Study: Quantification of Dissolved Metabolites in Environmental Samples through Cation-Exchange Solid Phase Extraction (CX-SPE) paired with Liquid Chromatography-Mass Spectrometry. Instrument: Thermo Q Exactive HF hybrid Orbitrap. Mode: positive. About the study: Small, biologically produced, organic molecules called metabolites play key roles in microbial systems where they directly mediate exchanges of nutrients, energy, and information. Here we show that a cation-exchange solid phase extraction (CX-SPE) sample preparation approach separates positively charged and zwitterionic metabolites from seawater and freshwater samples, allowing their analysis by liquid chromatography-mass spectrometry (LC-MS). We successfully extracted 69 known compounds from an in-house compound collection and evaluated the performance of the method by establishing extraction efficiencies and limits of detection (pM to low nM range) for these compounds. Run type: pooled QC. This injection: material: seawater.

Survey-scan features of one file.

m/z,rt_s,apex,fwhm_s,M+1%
297.160,322,3.6e4,56,-
277.923,322,3.6e4,29,-
382.110,322,3.0e4,20,-
452.322,322,2.6e4,77,-
158.081,323,2.5e4,43,-
148.112,324,1.9e4,17,-
615.121,325,9.2e4,27,-
167.093,325,3.0e4,28,-
467.088,325,2.3e4,7,-
237.087,325,2.3e4,10,-
234.186,325,2.0e4,7,-
422.203,325,2.0e4,9,-
416.215,325,1.8e4,7,-
268.015,325,1.1e5,244,-
288.290,325,5.2e4,276,-
123.941,325,4.0e4,31,-
394.190,325,3.7e4,99,-
240.123,325,2.2e4,9,-
224.092,325,1.9e4,17,-
82.053,325,1.7e4,10,-
390.239,325,1.5e4,4,-
257.165,326,8.5e4,414,-
114.067,326,6.5e4,23,-
209.154,326,3.7e4,159,-
421.234,326,3.0e4,81,-
224.100,326,2.6e4,91,-
112.095,326,2.3e4,9,-
412.993,326,2.3e4,10,-
100.040,326,2.2e4,17,-
103.956,326,2.1e4,25,-
172.097,326,1.8e4,11,-
245.113,327,2.7e4,89,-
184.003,327,2.5e4,21,-
288.145,327,2.3e4,59,-
308.197,327,2.3e4,30,-
198.113,327,2.2e4,35,-
152.107,327,2.0e4,9,-
310.311,327,2.0e4,10,-
75.094,327,1.9e4,29,-
489.011,328,6.0e4,21,-
487.655,328,4.9e4,9,-
427.109,328,4.1e4,29,-
259.149,328,3.3e4,29,-
145.986,328,3.2e4,114,-
424.599,328,3.2e4,13,-
531.145,328,3.2e4,33,-
420.007,328,2.7e4,29,-
235.913,328,2.6e4,63,-
156.102,328,2.5e4,85,-
680.996,328,2.5e4,19,-
256.264,328,2.2e4,21,-
189.020,328,2.2e4,12,-
410.184,328,2.2e4,28,-
163.087,328,2.0e4,11,-
365.208,329,1.2e5,286,-
280.170,329,4.2e4,38,-
148.994,329,3.8e4,29,-
572.632,329,3.3e4,18,-
261.160,329,2.9e4,7,-
220.134,329,2.8e4,93,-
226.108,329,2.7e4,156,-
114.111,329,2.5e4,35,-
297.193,329,2.5e4,7,-
123.081,329,2.4e4,28,-
663.454,329,2.1e4,10,-
120.056,329,1.9e4,8,-
182.118,329,1.9e4,7,-
165.991,329,1.8e4,7,-
192.945,330,7.2e4,29,-
193.134,330,7.0e4,277,-
678.998,330,5.1e4,26,-
223.977,330,4.8e4,229,-
520.355,330,3.8e4,30,-
335.029,330,3.7e4,30,-
292.015,330,3.7e4,147,-
227.263,330,2.5e4,16,-
251.055,330,2.1e4,8,-
225.123,330,1.8e4,17,-
128.071,331,3.1e4,37,-
170.118,331,2.3e4,34,-
214.984,331,1.9e4,7,-
272.152,331,1.7e4,11,-
127.051,332,4.0e4,18,-
392.192,332,2.3e4,37,-
152.071,332,1.6e4,7,-
103.055,333,3.6e4,11,-
181.102,333,2.6e4,14,-
149.060,333,2.3e4,10,-
416.374,333,2.1e4,6,-
148.097,333,1.9e4,7,-
135.097,334,3.5e4,27,-
385.198,334,2.7e4,6,-
708.512,334,2.6e4,13,-
184.181,334,2.1e4,17,-
120.066,334,2.0e4,4,-
363.192,334,1.8e4,9,-
158.166,334,1.7e4,7,-
244.154,334,1.6e4,7,-
128.131,335,8.4e4,10,-
313.144,335,2.7e4,177,-
